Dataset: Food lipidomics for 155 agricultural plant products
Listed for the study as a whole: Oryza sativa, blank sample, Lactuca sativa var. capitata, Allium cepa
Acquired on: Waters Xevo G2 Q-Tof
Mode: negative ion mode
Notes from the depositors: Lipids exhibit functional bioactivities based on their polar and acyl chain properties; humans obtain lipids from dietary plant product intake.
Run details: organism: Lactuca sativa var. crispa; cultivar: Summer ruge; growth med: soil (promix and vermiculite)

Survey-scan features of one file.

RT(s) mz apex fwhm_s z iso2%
737 226.898 1.5e2 2 - -
737 139.008 4.2e2 2 - -
737 187.945 2.4e2 3 - -
737 121.030 1.9e2 3 - -
738 729.419 1.8e2 2 - -
738 146.962 2.2e2 1 - -
738 791.409 2.3e2 2 - -
738 134.036 1.9e2 2 - -
739 673.475 3.2e2 2 - -
739 691.427 3.3e2 2 - -
739 197.810 2.8e2 1 - -
739 669.441 6.7e2 2 - -
739 691.440 3.8e2 2 - -
740 320.716 2.7e2 2 - -
740 124.050 2.0e2 2 - -
740 734.470 2.8e2 1 - -
740 106.040 2.6e2 1 - -
740 146.966 3.0e2 4 - -
740 136.047 3.0e2 2 - -
741 322.717 2.8e2 4 - -
741 699.501 2.8e2 2 - -
741 669.454 5.8e2 2 - -
741 197.806 2.4e2 3 - -
742 137.034 1.8e2 3 - -
742 139.011 1.8e2 2 - -
742 112.998 1.6e2 5 - -
742 670.441 5.3e2 2 - -
742 756.451 3.7e2 1 - -
742 485.282 1.6e2 2 - -
742 142.885 2.3e2 3 - -
743 187.941 5.7e2 2 - -
743 672.473 4.7e2 3 - -
743 757.455 1.7e2 3 - -
743 758.473 2.0e2 2 - -
744 729.429 3.9e2 3 - -
744 320.719 3.2e2 1 - -
744 756.440 3.1e2 3 - -
744 769.433 2.9e2 1 - -
745 937.530 2.3e2 2 - -
745 734.455 2.2e2 1 - -
745 187.945 2.3e2 2 - -
745 699.505 1.8e2 3 - -
746 670.459 3.2e2 2 - -
746 134.036 2.3e2 2 - -
746 124.051 2.2e2 2 - -
746 127.051 1.8e2 3 - -
746 694.448 5.9e2 3 - -
746 123.059 2.8e2 2 - -
746 320.714 2.7e2 2 - -
747 673.473 2.2e2 2 - -
747 729.428 2.1e2 3 1 -
747 136.055 1.7e2 3 - -
747 669.457 7.0e2 2 - -
747 119.949 1.6e2 1 - -
747 780.444 1.9e2 1 - -
748 197.807 3.2e2 1 - -
748 322.717 4.9e2 1 - -
748 125.037 1.7e2 3 - -
749 755.428 2.8e2 2 - -
749 938.535 1.5e2 5 - -
749 691.439 3.4e2 2 - -
749 697.481 4.2e2 5 1 -
749 221.842 2.9e2 2 - -
749 673.482 1.6e2 2 - -
749 758.453 2.9e2 2 - -
750 670.447 3.6e2 1 - -
750 700.512 1.9e2 1 - -
750 180.843 6.4e2 2 - -
750 763.459 1.5e2 2 - -
751 732.427 2.6e2 2 - -
751 320.718 1.9e2 2 - -
751 148.051 1.9e2 1 - -
751 187.943 1.6e2 3 - -
752 793.430 2.0e2 1 1 -
752 109.039 7.0e2 2 - -
752 197.810 1.9e2 6 - -
752 322.717 3.4e2 2 - -
753 780.444 2.7e2 2 - -
753 938.527 4.0e2 1 - -
753 106.035 2.5e2 2 - -
753 729.422 1.7e2 2 - -
754 124.052 2.2e2 1 - -
754 815.416 1.7e2 2 - -
754 320.723 3.8e2 2 - -
754 182.837 2.2e2 2 - -
754 758.464 2.0e2 3 - -
754 763.444 1.7e2 2 - -
755 691.438 3.7e2 1 - -
755 756.432 5.6e2 2 - -
755 791.406 2.2e2 2 - -
755 231.932 2.1e2 2 - -
756 734.447 2.8e2 1 - -
756 320.722 2.6e2 2 - -
756 673.459 4.8e2 1 - -
757 672.462 6.7e2 4 - -
757 697.474 4.8e2 4 - -
757 146.964 2.7e2 2 - -
757 201.956 1.6e2 2 - -
758 696.485 5.8e2 2 - -
758 739.454 4.6e2 2 - -
759 753.419 2.4e2 2 - -
759 124.051 1.6e2 2 - -
759 769.427 3.8e2 4 - -
759 791.428 3.9e2 2 - -
759 795.453 1.8e2 3 - -
759 793.413 2.3e2 3 - -
760 734.464 3.6e2 1 - -
760 127.053 1.5e2 1 - -
760 137.010 2.7e2 2 - -
761 144.881 3.5e2 3 - -
761 142.881 4.1e2 3 - -
761 698.486 2.8e2 4 - -
761 756.457 1.7e2 4 - -
762 758.466 3.3e2 2 - -
762 793.434 2.9e2 5 - -
762 729.413 2.8e2 1 - -
762 778.436 1.9e2 3 - -
762 761.435 2.3e2 3 - -
762 813.390 1.9e2 3 - -
762 142.885 1.8e2 4 - -
762 124.048 3.7e2 2 - -
763 691.442 3.1e2 2 - -
763 174.956 2.3e2 2 - -
764 769.442 3.0e2 3 - -
764 764.460 1.6e2 2 - -
764 112.041 1.6e2 2 - -
764 691.431 6.8e2 2 - -
764 739.463 2.5e2 3 - -
764 144.883 3.3e2 4 - -
764 734.461 1.8e2 2 - -
765 673.476 5.0e2 6 - -
765 670.458 4.6e2 5 - -
765 729.438 2.3e2 2 - -
765 792.418 2.2e2 3 - -
765 794.438 2.1e2 2 - -
765 697.474 4.0e2 2 - -
765 182.838 2.4e2 3 - -
765 197.808 1.6e2 5 - -
766 195.813 1.9e2 3 - -
766 791.417 4.3e2 9 - -
766 142.882 2.4e2 5 - -
766 670.447 4.2e2 3 - -
766 187.940 2.2e2 4 - -
766 770.437 1.7e2 4 - -
767 107.025 1.9e2 2 - -
767 739.449 3.0e2 2 - -
768 134.035 2.0e2 3 - -
768 162.839 1.6e2 1 - -
768 673.465 3.4e2 3 - -
768 134.862 1.8e2 5 - -
769 769.428 4.4e2 3 - -
769 673.478 4.1e2 4 - -
770 221.845 2.4e2 3 - -
770 146.964 1.8e2 2 - -
770 187.857 3.7e2 2 - -
770 106.045 1.7e2 2 - -
771 697.478 6.6e2 4 - -
771 322.716 2.8e2 3 - -
771 324.715 2.3e2 3 - -
771 691.439 4.8e2 4 1 -
771 142.883 3.0e2 2 - -
771 164.838 1.6e2 2 - -
772 188.970 1.6e2 1 - -
772 162.834 3.3e2 3 - -
772 160.843 3.8e2 2 - -
772 123.059 1.7e2 3 - -
773 174.954 7.0e2 2 - -
774 320.716 2.9e2 2 - -
774 124.051 1.7e2 3 - -
774 697.472 4.9e2 3 - -
774 219.842 1.7e2 1 - -
774 130.969 2.6e2 2 - -
774 699.496 4.2e2 1 - -
774 132.864 2.7e2 1 - -
774 106.041 2.4e2 3 - -
775 226.899 2.3e2 2 - -
775 304.918 3.7e2 2 - -
775 142.881 2.1e2 2 - -
775 324.712 2.0e2 4 - -
776 180.910 2.7e2 2 - -
776 187.861 2.0e2 3 - -
776 144.885 2.7e2 3 - -
776 669.455 6.3e2 5 1 -
776 672.472 5.5e2 2 - -
776 160.841 3.7e2 2 - -
777 180.921 3.7e2 3 - -
777 320.721 2.8e2 2 - -
777 137.007 1.6e2 3 - -
778 318.930 2.7e2 2 - -
778 134.864 2.0e2 2 - -
778 162.836 3.6e2 2 - -
778 694.461 3.5e2 3 - -
778 130.965 3.5e2 2 - -
778 219.846 2.3e2 3 - -
778 123.058 1.8e2 2 - -
779 696.476 3.3e2 3 - -
779 123.014 2.0e2 2 - -
779 106.042 1.9e2 2 - -
779 206.978 1.7e2 1 - -
779 144.881 3.1e2 5 - -
